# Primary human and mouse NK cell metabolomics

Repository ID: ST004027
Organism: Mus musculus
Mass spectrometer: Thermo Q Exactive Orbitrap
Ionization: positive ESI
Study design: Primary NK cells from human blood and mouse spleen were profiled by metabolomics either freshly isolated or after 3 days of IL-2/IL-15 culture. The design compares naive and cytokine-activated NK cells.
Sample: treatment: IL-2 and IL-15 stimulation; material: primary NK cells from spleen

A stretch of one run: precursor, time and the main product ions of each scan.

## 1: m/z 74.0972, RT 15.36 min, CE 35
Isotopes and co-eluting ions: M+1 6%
strong (>30%): 74.097
weak (<5%): 74.061

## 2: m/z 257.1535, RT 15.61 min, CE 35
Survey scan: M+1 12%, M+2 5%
strong (>30%): 212.096
weak (<5%): 90.092

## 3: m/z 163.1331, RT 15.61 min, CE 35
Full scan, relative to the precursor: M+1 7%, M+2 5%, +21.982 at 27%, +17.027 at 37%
strong (>30%): 57.394 61.290 69.071 97.937 110.748 114.820

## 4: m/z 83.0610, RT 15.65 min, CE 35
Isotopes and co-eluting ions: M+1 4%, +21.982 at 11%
strong (>30%): 83.061
medium (5-30%): 55.715 78.522

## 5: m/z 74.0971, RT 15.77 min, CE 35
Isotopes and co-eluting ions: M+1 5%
strong (>30%): 74.097
weak (<5%): 74.061

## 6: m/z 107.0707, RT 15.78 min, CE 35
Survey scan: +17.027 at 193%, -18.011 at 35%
strong (>30%): 74.688 77.823 91.056

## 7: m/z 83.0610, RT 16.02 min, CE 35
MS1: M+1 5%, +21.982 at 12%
strong (>30%): 83.061
medium (5-30%): 59.054 59.644 61.542 62.534 63.000 67.160 81.540

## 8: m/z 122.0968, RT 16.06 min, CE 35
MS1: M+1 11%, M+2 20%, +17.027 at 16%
strong (>30%): 122.097
weak (<5%): 79.055

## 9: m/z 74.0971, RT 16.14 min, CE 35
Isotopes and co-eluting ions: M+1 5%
strong (>30%): 74.097
weak (<5%): 74.061

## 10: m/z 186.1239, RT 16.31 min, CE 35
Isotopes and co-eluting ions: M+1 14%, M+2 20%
strong (>30%): 186.124
weak (<5%): 72.082 83.903 107.087 112.971 123.117 140.119

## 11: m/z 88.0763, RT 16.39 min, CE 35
strong (>30%): 88.076
medium (5-30%): 70.066

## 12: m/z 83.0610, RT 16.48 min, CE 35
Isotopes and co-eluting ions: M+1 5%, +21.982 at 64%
strong (>30%): 83.061
medium (5-30%): 59.239 61.656 64.249 71.366
